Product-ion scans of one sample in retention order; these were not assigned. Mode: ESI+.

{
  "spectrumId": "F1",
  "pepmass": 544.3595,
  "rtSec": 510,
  "mz_array": [85.0997,89.0632,115.0743,144.0400,153.0883,175.1331,185.1166,203.1049,209.0171,215.1213,227.1713,227.2003,239.1902,270.2158,273.1824,288.2079,291.2233,301.2958,309.2744,349.2703,429.3687,454.2881,467.8110,494.0172,527.4033,541.4224,541.4661,541.5216,542.3391,542.3993,542.4251,542.8461,544.3569],
  "intensity_array": [0.065,0.037,0.044,0.037,0.047,0.034,0.047,0.060,0.031,0.031,0.032,0.102,0.040,0.037,0.042,0.045,0.042,0.037,0.035,0.037,0.039,0.034,0.032,0.035,0.063,0.056,0.031,0.039,0.103,0.032,0.037,0.095,1.000]
}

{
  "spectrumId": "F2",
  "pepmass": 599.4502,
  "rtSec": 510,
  "mz_array": [95.0507,121.0701,138.0955,149.1320,157.1050,189.0710,191.1832,206.1367,211.1290,217.1911,227.1934,229.1575,279.1618,309.2779,310.3204,341.2435,349.1080,374.7193,383.3698,394.3607,411.3509,459.2012,459.2883,474.5500,481.3590,534.4995,545.8514,551.4358,561.4191,568.3996,575.8656,596.4817,596.9113,597.3046,597.4533,599.4497],
  "intensity_array": [0.011,0.013,0.014,0.012,0.017,0.013,0.020,0.014,0.011,0.015,0.014,0.010,0.014,0.017,0.012,0.010,0.010,0.011,0.017,0.011,0.019,0.011,0.010,0.010,0.016,0.017,0.014,0.011,0.011,0.011,0.011,0.024,0.021,0.015,0.043,1.000]
}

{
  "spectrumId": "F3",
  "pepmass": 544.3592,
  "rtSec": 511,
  "mz_array": [81.0335,85.1049,95.0503,131.0889,133.0719,144.9495,153.0904,191.1083,197.0801,215.1437,227.1967,271.2213,291.2313,296.3055,299.1876,307.2615,309.2610,309.2903,358.9730,367.3778,409.2997,429.2876,439.4020,458.8080,497.8408,502.6751,530.2350,533.8920,541.3678,541.4042,541.4395,541.5057,542.0252,542.3450,544.3580],
  "intensity_array": [0.024,0.026,0.025,0.024,0.030,0.027,0.023,0.024,0.024,0.021,0.092,0.025,0.026,0.026,0.029,0.027,0.022,0.026,0.020,0.029,0.034,0.021,0.029,0.028,0.022,0.033,0.025,0.028,0.040,0.039,0.040,0.042,0.030,0.039,1.000]
}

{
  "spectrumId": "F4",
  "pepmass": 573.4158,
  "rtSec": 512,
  "mz_array": [83.0862,107.0863,127.0809,131.0859,137.0951,175.1140,177.1165,195.1040,198.1855,219.1644,221.0410,225.1741,247.2424,267.1786,287.1378,290.2080,310.2832,317.1711,318.1746,319.1912,320.1809,323.2786,329.1872,339.3249,401.2610,410.2570,411.3648,418.3643,430.1809,432.4218,438.2631,571.2672,571.3702,571.4144,571.4519,573.4194],
  "intensity_array": [0.062,0.055,0.073,0.064,0.053,0.066,0.073,0.057,0.084,0.057,0.062,0.082,0.066,0.089,0.057,0.053,0.057,1.000,0.258,0.187,0.103,0.071,0.053,0.123,0.071,0.062,0.055,0.066,0.071,0.055,0.078,0.068,0.096,0.340,0.247,0.957]
}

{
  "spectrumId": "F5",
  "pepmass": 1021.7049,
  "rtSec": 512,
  "mz_array": [131.0702,179.0590,227.2016,228.1992,283.2596,321.2831,353.3370,359.1719,585.3793,706.2745,708.9467,711.9500,715.4370,743.4976,753.3492,821.5421,822.5337,847.0461,850.4807,864.4855,884.5453,895.1237,935.0729,987.5660,1011.9622,1017.6879,1018.1393,1018.2334,1018.6190,1018.6864,1019.1665,1019.6825,1020.1199,1021.7003],
  "intensity_array": [0.012,0.012,0.044,0.018,0.013,0.012,0.015,0.011,0.014,0.012,0.018,0.013,0.011,0.012,0.013,0.014,0.021,0.012,0.012,0.016,0.013,0.012,0.012,0.014,0.012,0.082,0.024,0.013,0.018,0.050,0.019,0.057,0.018,1.000]
}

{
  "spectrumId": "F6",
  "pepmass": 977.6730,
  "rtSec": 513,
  "mz_array": [120.0228,141.0940,163.1458,185.1280,205.1657,213.2285,215.1222,227.2001,228.2007,283.2176,284.2616,307.3107,332.2953,572.1270,574.8582,689.4250,715.4617,719.9504,743.6027,777.4189,777.4949,778.5201,867.4551,867.6033,891.0533,895.5510,915.1916,926.5413,973.6422,974.0994,974.6555,975.6412,976.1140,977.6748],
  "intensity_array": [0.011,0.010,0.011,0.012,0.011,0.010,0.014,0.010,0.017,0.010,0.011,0.011,0.013,0.010,0.012,0.010,0.012,0.011,0.019,0.011,0.012,0.010,0.011,0.014,0.010,0.023,0.010,0.010,0.154,0.028,0.107,0.054,0.023,1.000]
}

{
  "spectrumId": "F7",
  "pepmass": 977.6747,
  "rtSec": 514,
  "mz_array": [133.0842,135.1184,227.1972,228.2039,239.1639,275.1098,283.2596,291.2140,638.4426,657.4340,701.5250,777.5106,877.5684,890.5697,891.0599,892.0803,894.0988,896.0563,896.5693,898.5853,940.6787,957.6238,957.6898,973.3652,973.6473,974.1073,974.6403,974.7963,975.1105,975.2602,975.5929,975.6478,975.7434,975.9306,976.1302,977.6754],
  "intensity_array": [0.009,0.008,0.032,0.014,0.010,0.008,0.007,0.007,0.008,0.009,0.008,0.009,0.008,0.007,0.011,0.009,0.007,0.008,0.013,0.009,0.010,0.008,0.009,0.010,0.144,0.009,0.092,0.008,0.015,0.008,0.014,0.056,0.022,0.007,0.012,1.000]
}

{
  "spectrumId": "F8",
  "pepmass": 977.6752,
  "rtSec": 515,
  "mz_array": [143.1071,145.0980,177.1022,179.1102,183.1481,227.2017,228.2038,229.1548,309.2862,340.2267,441.2786,535.2805,618.4496,637.2719,652.3651,666.4224,719.5131,765.5148,777.5042,812.5298,872.1976,883.5416,890.5759,891.0952,920.1745,943.9827,950.0463,972.9290,973.1470,973.6412,973.7255,974.6349,975.1273,975.6509,976.1062,977.6749],
  "intensity_array": [0.017,0.010,0.008,0.010,0.009,0.041,0.030,0.009,0.014,0.009,0.015,0.009,0.011,0.009,0.013,0.009,0.009,0.009,0.021,0.009,0.009,0.010,0.009,0.010,0.010,0.008,0.009,0.008,0.009,0.049,0.028,0.053,0.020,0.069,0.016,1.000]
}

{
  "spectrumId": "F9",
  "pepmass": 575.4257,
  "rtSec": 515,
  "mz_array": [87.0484,89.0589,90.0646,91.0559,95.0830,97.0526,129.0940,162.9258,199.1479,202.0783,211.1367,259.1744,261.2505,285.1256,289.1923,291.1625,295.2234,299.2697,316.1561,317.1721,318.1720,319.1885,320.1874,321.1906,357.0329,379.1902,412.3730,427.9526,477.3544,498.2033,572.1805,572.3982,572.4698,573.4157,573.4859,575.4285],
  "intensity_array": [0.034,0.057,0.026,0.028,0.048,0.032,0.033,0.032,0.031,0.030,0.026,0.031,0.028,0.025,0.043,0.026,0.035,0.025,0.028,0.454,0.207,0.330,0.114,0.026,0.025,0.026,0.039,0.027,0.025,0.046,0.025,0.129,0.034,1.000,0.025,0.566]
}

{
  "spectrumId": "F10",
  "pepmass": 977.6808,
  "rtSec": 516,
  "mz_array": [189.1244,227.2024,291.2528,305.2138,307.2621,309.2860,311.2894,340.8728,491.2704,497.3151,509.0653,524.2960,633.9319,679.4534,777.3679,803.4704,805.5165,866.9957,890.5757,900.0650,915.9341,924.9312,934.8768,939.1265,973.1302,973.6022,973.6984,974.0617,974.1432,974.6304,975.0965,975.3671,975.5940,975.6805,976.1014,977.6742],
  "intensity_array": [0.012,0.033,0.014,0.012,0.013,0.030,0.015,0.012,0.015,0.012,0.013,0.012,0.012,0.014,0.012,0.012,0.014,0.013,0.023,0.021,0.012,0.015,0.012,0.013,0.019,0.031,0.049,0.019,0.018,0.053,0.014,0.012,0.023,0.030,0.023,1.000]
}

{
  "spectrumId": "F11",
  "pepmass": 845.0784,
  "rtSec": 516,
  "mz_array": [115.0734,127.0746,133.0909,137.1120,175.0994,177.1119,189.1663,205.1149,302.2024,309.2814,347.1749,355.1819,381.2486,583.3601,666.6417,674.4600,684.2161,692.4716,761.9897,763.2162,786.1638,791.0563,840.6494,841.0473,841.5527,841.5933,841.8601,842.0740,842.0931,842.5153,842.5713,842.9938,843.0641,843.5525,845.0812],
  "intensity_array": [0.071,0.037,0.041,0.046,0.041,0.045,0.037,0.046,0.039,0.111,0.045,0.038,0.054,0.046,0.037,0.039,0.046,0.042,0.038,0.046,0.042,0.043,0.037,0.041,0.284,0.201,0.042,0.087,0.090,0.170,0.162,0.037,0.080,0.289,1.000]
}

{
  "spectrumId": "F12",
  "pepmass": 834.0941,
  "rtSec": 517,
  "mz_array": [117.0897,153.1259,157.1229,175.1340,186.1271,215.1455,233.1722,244.1595,245.1688,273.1923,302.2087,307.2744,309.2812,311.2892,313.1975,324.2691,339.3140,376.2752,389.2490,409.2103,488.3353,561.3544,805.0752,813.9650,830.5298,831.0067,831.4521,831.5422,831.5671,832.0242,832.2273,832.5640],
  "intensity_array": [0.641,0.192,0.252,0.207,0.485,0.374,0.525,0.464,0.475,0.394,0.242,0.207,0.207,0.323,0.419,0.202,0.217,0.207,0.252,0.242,0.268,0.217,0.202,0.242,1.000,0.187,0.298,0.955,0.985,0.343,0.313,0.960]
}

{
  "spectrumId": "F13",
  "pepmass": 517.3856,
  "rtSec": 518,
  "mz_array": [170.0804,173.0671,173.1357,233.0908,233.1159,235.1308,236.1328,236.1657,239.1148,283.2843,289.2469,355.9812,375.2028,379.1989,390.1737,393.0721,411.3518,477.2788,483.3465,501.4539,502.3543,514.3228,514.4719,514.8985,515.2762,515.3495,517.3865],
  "intensity_array": [0.059,0.084,0.090,0.059,0.302,0.199,0.087,0.053,0.050,0.050,0.084,0.062,0.059,0.078,0.084,0.059,0.056,0.056,0.084,0.078,0.069,0.069,0.075,0.097,0.050,0.087,1.000]
}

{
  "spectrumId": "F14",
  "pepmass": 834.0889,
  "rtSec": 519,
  "mz_array": [81.0294,87.0406,117.0921,151.1103,157.1204,173.1179,175.1324,186.1246,199.1340,215.1478,224.1659,233.1760,235.1580,244.1669,273.1894,291.2114,292.2281,302.2069,309.2703,319.2285,371.2521,446.2138,563.3876,661.4512,737.4951,747.4999,813.1601,830.0345,830.1866,830.5197,831.0350,831.5472,832.0402,832.0840,832.2661,832.5569],
  "intensity_array": [0.204,0.183,0.575,0.226,0.247,0.179,0.285,0.685,0.217,0.345,0.255,0.519,0.183,0.366,0.311,0.255,0.277,0.260,0.281,0.196,0.187,0.175,0.247,0.226,0.421,0.179,0.175,0.175,0.192,0.954,0.677,0.617,0.179,0.251,0.175,1.000]
}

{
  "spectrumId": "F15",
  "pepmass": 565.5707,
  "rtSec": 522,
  "mz_array": [95.0850,107.0870,111.0988,142.0999,156.1384,180.1093,181.0899,181.1560,183.0928,185.1191,270.9829,273.1877,278.1469,281.2913,282.2803,283.2822,299.2969,309.2812,309.3231,310.3128,311.3177,327.3327,327.3606,351.2201,357.2560,387.2567,448.2924,460.3314,545.1769,553.3915,554.8801,562.4197,563.3851,563.5423,563.5896,565.5646],
  "intensity_array": [0.090,0.050,0.058,0.056,0.048,0.052,0.062,0.060,0.056,0.064,0.060,0.054,0.054,0.086,0.635,0.199,0.116,0.050,0.125,1.000,0.337,0.090,0.074,0.060,0.054,0.056,0.054,0.052,0.050,0.058,0.068,0.062,0.143,0.080,0.080,0.460]
}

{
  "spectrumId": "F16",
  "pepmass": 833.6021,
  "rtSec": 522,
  "mz_array": [81.0311,101.0936,117.0894,175.1349,183.0996,186.1239,215.1498,233.1748,244.1674,273.1964,283.2668,291.2147,302.2133,309.2937,313.2024,330.7109,331.2151,505.3434,563.3851,563.9055,670.9527,679.4608,751.4814,795.5402,808.7184,825.5908,829.0168,829.5560,830.0566,830.5298,831.0428,831.2681,831.5567,832.0309,833.5900],
  "intensity_array": [0.138,0.188,0.168,0.339,0.138,0.225,0.211,0.369,0.403,0.218,0.134,0.141,0.218,0.228,0.134,0.154,0.138,0.188,0.158,0.208,0.178,0.181,0.242,0.134,0.148,0.138,0.158,0.587,0.641,0.456,0.416,0.185,0.695,0.309,1.000]
}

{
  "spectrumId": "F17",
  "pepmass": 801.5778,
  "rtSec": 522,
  "mz_array": [227.1969,228.2080,233.1738,239.1409,281.2515,283.2650,301.2027,309.2756,321.2434,325.2603,335.2141,339.2545,364.3041,390.9456,392.7798,497.3533,601.3954,633.4887,721.4872,722.4708,723.4955,790.3516,797.5179,797.5612,797.9955,798.0308,798.5297,798.5712,798.8638,799.5198,799.5358,799.5861,800.0037,801.5692],
  "intensity_array": [0.061,0.028,0.019,0.017,0.020,0.024,0.017,0.056,0.017,0.022,0.022,0.017,0.017,0.021,0.017,0.017,0.019,0.019,0.018,0.020,0.017,0.018,0.069,0.039,0.037,0.024,0.049,0.039,0.017,0.073,0.075,0.051,0.068,1.000]
}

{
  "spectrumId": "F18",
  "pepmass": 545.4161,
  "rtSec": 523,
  "mz_array": [81.0720,91.0541,95.0521,125.0842,130.0143,165.1238,171.0962,183.1488,209.0785,217.1046,220.9051,245.1552,254.9258,261.1451,262.1489,263.1304,276.1611,283.2304,294.2457,359.1570,369.2183,372.3341,377.0335,393.2017,414.3666,431.2162,438.8381,479.2447,480.2718,490.2862,502.3856,528.4006,540.7903,541.2413,543.4276,545.4174],
  "intensity_array": [0.066,0.052,0.052,0.056,0.059,0.045,0.075,0.052,0.073,0.061,0.042,0.061,0.049,0.253,0.108,0.052,0.082,0.061,0.056,0.049,0.052,0.049,0.047,0.047,0.047,0.063,0.063,0.047,0.045,0.047,0.054,0.049,0.042,0.045,0.136,1.000]
}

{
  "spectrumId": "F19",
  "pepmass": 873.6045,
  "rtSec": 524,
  "mz_array": [117.0916,168.1186,175.1319,205.1022,215.1028,224.1666,229.1455,237.1355,271.0396,277.1771,277.2191,283.2614,309.2792,354.3337,371.2486,411.3644,543.3299,563.4098,627.9460,662.3739,705.8728,790.0216,790.5186,819.0112,824.4751,861.5752,869.5615,870.0689,870.5744,870.6416,871.0601,871.1156,871.5702,871.6197,872.0700,873.6024],
  "intensity_array": [0.078,0.073,0.114,0.091,0.067,0.067,0.085,0.067,0.080,0.069,0.107,0.212,0.305,0.080,0.067,0.076,0.073,0.069,0.076,0.091,0.069,0.082,0.114,0.071,0.107,0.069,0.276,0.561,0.307,0.147,0.098,0.163,0.274,0.396,0.131,1.000]
}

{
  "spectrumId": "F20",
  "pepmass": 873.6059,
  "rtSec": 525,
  "mz_array": [143.1039,176.1143,199.1361,211.0996,211.1387,215.0965,276.1285,285.1905,309.2744,311.2957,367.2608,398.2671,412.3631,571.3975,743.4850,748.4765,769.5016,780.9807,787.5054,788.4796,790.5229,807.6864,828.6349,830.8069,866.1141,869.5770,869.6330,870.0572,870.0953,870.5745,870.6846,871.0710,871.5750,871.6269,872.0983,873.6071],
  "intensity_array": [0.080,0.076,0.121,0.073,0.069,0.066,0.066,0.066,0.140,0.101,0.066,0.076,0.066,0.071,0.069,0.078,0.087,0.076,0.121,0.082,0.078,0.080,0.076,0.080,0.078,0.620,0.121,0.169,0.142,0.236,0.085,0.178,0.233,0.398,0.117,1.000]
}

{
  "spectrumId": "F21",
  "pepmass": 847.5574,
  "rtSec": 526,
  "mz_array": [89.0572,117.0894,121.1083,161.0928,187.1445,201.1106,217.1062,233.1728,291.2181,307.2566,308.1964,308.2692,309.2802,310.3140,311.2927,349.2600,365.9895,371.2714,409.8071,431.9100,584.3198,718.9716,765.0289,765.4874,765.9037,768.5060,795.8431,811.7075,843.5739,844.0241,844.5781,845.0751,845.1967,845.4525,845.5959,847.5594],
  "intensity_array": [0.090,0.236,0.152,0.099,0.095,0.092,0.092,0.154,0.137,0.117,0.102,0.097,0.346,0.090,0.090,0.107,0.092,0.092,0.107,0.107,0.090,0.099,0.139,0.117,0.102,0.159,0.095,0.117,0.296,0.209,0.679,0.498,0.092,0.119,0.838,1.000]
}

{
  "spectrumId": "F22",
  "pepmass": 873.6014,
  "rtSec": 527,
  "mz_array": [128.0420,132.0831,179.1157,215.1326,283.2452,293.2185,309.2851,310.2754,311.3038,329.2003,343.2777,381.1049,405.2887,423.7922,439.3623,609.4523,685.4980,770.9446,788.4877,789.0187,789.5016,790.5298,791.5387,796.0168,819.1746,832.2561,869.5666,869.9232,870.0670,870.5693,870.6869,871.0633,871.1211,871.5495,871.6062,873.5984],
  "intensity_array": [0.027,0.027,0.039,0.042,0.034,0.038,0.031,0.050,0.026,0.038,0.033,0.027,0.034,0.027,0.026,0.031,0.026,0.028,0.034,0.034,0.026,0.049,0.038,0.026,0.029,0.028,0.218,0.034,0.261,0.214,0.030,0.036,0.078,0.091,0.135,1.000]
}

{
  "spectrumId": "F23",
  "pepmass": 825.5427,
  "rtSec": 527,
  "mz_array": [81.0334,162.1436,178.1239,197.0856,265.1733,283.2654,292.1893,296.8682,307.2603,309.2824,311.2894,312.2999,321.2464,323.2873,325.2062,460.8002,571.3674,621.4226,705.9672,739.5227,742.9705,747.0084,769.8355,784.0584,786.8271,821.3583,821.5419,822.0095,822.5131,823.0277,823.0649,823.5557,823.6442,823.8827,824.0292,825.5377],
  "intensity_array": [0.190,0.141,0.098,0.103,0.121,0.126,0.098,0.106,0.129,0.195,0.121,0.207,0.101,0.103,0.112,0.152,0.190,0.121,0.095,0.095,0.109,0.284,0.101,0.106,0.115,0.095,0.296,0.184,0.152,0.167,0.126,0.443,0.218,0.106,0.506,1.000]
}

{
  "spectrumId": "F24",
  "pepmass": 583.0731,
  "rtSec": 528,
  "mz_array": [118.0961,121.1014,131.0822,187.0898,190.9056,195.0658,195.1123,215.1242,243.1565,247.8369,254.2030,280.2677,282.3058,290.0040,301.1433,305.2940,306.2768,307.2260,317.1749,331.3128,380.2432,396.3702,397.3507,398.3508,408.2594,411.3644,412.3664,433.2797,483.3586,565.4686,579.4457,579.9537,580.2518,580.3806,581.3330,581.4484],
  "intensity_array": [0.034,0.042,0.035,0.030,0.034,0.041,0.051,0.050,0.041,0.055,0.030,0.059,0.042,0.041,0.039,0.035,0.053,0.033,0.047,0.030,0.033,0.055,0.081,0.043,0.041,1.000,0.414,0.035,0.035,0.035,0.032,0.037,0.038,0.057,0.037,0.039]
}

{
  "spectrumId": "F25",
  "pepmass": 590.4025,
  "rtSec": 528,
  "mz_array": [123.1142,133.0856,147.1182,172.1168,183.1213,215.1447,229.1539,307.1920,308.2972,309.3243,310.3068,311.2956,356.7382,411.3584,411.3936,412.3658,413.3686,429.3689,430.3572,451.2428,462.2324,501.4409,527.3826,586.8992,587.3199,587.4224,587.4768,587.5480,587.6321,588.4014,588.5582,590.4042],
  "intensity_array": [0.086,0.095,0.098,0.121,0.086,0.124,0.105,0.159,0.168,0.127,0.171,0.102,0.095,0.108,0.105,0.222,0.238,0.111,0.083,0.098,0.086,0.089,0.083,0.140,0.089,0.295,0.248,1.000,0.092,0.108,0.381,0.965]
}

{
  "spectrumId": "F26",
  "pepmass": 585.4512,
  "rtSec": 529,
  "mz_array": [81.0305,81.0693,95.0845,118.0952,157.1089,185.1119,208.1749,246.1154,247.8316,273.1878,275.2713,306.2846,307.2623,308.2980,310.3127,313.2019,316.3057,318.1718,342.2179,350.1600,351.2242,380.7282,397.3463,398.3549,411.1938,411.3619,412.3651,438.2802,476.3518,496.3286,565.4628,582.4498,583.3807,583.4396,583.8239,585.4474],
  "intensity_array": [0.017,0.021,0.018,0.018,0.034,0.021,0.018,0.023,0.021,0.029,0.019,0.021,0.018,0.026,0.017,0.029,0.017,0.017,0.017,0.018,0.017,0.018,0.096,0.023,0.028,1.000,0.345,0.033,0.018,0.037,0.028,0.021,0.028,0.053,0.017,0.029]
}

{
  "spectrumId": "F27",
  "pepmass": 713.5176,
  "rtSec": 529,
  "mz_array": [109.0951,117.0865,165.1213,207.1012,228.8120,261.1449,265.1820,267.8557,284.2730,305.2415,307.2591,309.2843,327.1564,375.2105,414.3299,418.3170,431.2112,445.3276,449.2628,494.3264,532.6613,554.4626,640.3265,640.8444,709.4744,709.7975,710.4985,710.5676,710.9784,711.4420,711.5002,711.5815,713.5182],
  "intensity_array": [0.032,0.023,0.029,0.024,0.037,0.030,0.024,0.038,0.036,0.029,0.036,0.084,0.025,0.030,0.024,0.024,0.022,0.023,0.023,0.040,0.023,0.027,0.023,0.034,0.029,0.029,0.042,0.035,0.044,0.081,0.090,0.043,1.000]
}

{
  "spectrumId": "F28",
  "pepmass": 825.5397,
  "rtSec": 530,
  "mz_array": [143.1071,157.1178,195.8028,197.1586,208.1296,239.1035,265.1763,267.1543,307.2621,308.1842,308.2743,309.2811,310.2844,316.2114,323.2700,324.2580,333.2287,389.9349,407.2881,505.3304,506.8267,519.4700,690.4628,737.9964,770.8015,821.0651,821.5272,821.9492,822.0142,822.5336,822.5833,823.0576,823.4809,823.5555,824.0220,825.5376],
  "intensity_array": [0.088,0.069,0.074,0.060,0.060,0.063,0.130,0.060,0.166,0.063,0.078,0.215,0.152,0.058,0.114,0.065,0.060,0.079,0.072,0.074,0.063,0.061,0.061,0.094,0.063,0.090,0.130,0.063,0.132,0.079,0.137,0.063,0.076,0.117,0.116,1.000]
}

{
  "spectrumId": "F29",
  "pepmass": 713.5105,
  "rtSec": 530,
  "mz_array": [83.0871,117.0914,190.1466,227.1867,267.1622,269.2117,277.2126,283.2251,284.2685,306.2323,309.2827,323.2032,351.2604,431.1774,431.2461,453.2770,460.3659,474.2905,597.9207,617.4598,628.4150,678.0481,693.5325,705.7710,706.0485,708.7434,710.4672,710.5800,710.9452,710.9832,711.4502,711.4905,711.5223,711.5784,711.8083,713.5113],
  "intensity_array": [0.088,0.094,0.047,0.047,0.038,0.071,0.052,0.038,0.052,0.041,0.092,0.037,0.040,0.038,0.040,0.040,0.037,0.057,0.045,0.038,0.065,0.045,0.061,0.051,0.041,0.047,0.190,0.074,0.106,0.118,0.094,0.109,0.186,0.041,0.044,1.000]
}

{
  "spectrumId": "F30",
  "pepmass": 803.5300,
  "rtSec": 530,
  "mz_array": [108.0870,149.0967,157.1024,166.1306,175.1304,184.0728,235.1480,307.2645,309.2764,311.8925,323.1430,323.2652,331.2332,340.3327,387.1832,545.4200,549.2711,556.7764,579.3911,724.4838,731.4440,761.5072,783.5327,785.5384,799.5320,799.5831,800.0129,800.1483,800.5335,801.0118,801.0666,801.1271,801.2264,801.5454,802.0067,803.5303],
  "intensity_array": [0.096,0.054,0.060,0.050,0.080,0.083,0.061,0.246,0.124,0.057,0.046,0.050,0.057,0.052,0.054,0.054,0.052,0.046,0.050,0.080,0.049,0.055,0.072,0.067,0.112,0.104,0.067,0.049,0.202,0.084,0.057,0.049,0.052,0.260,0.110,1.000]
}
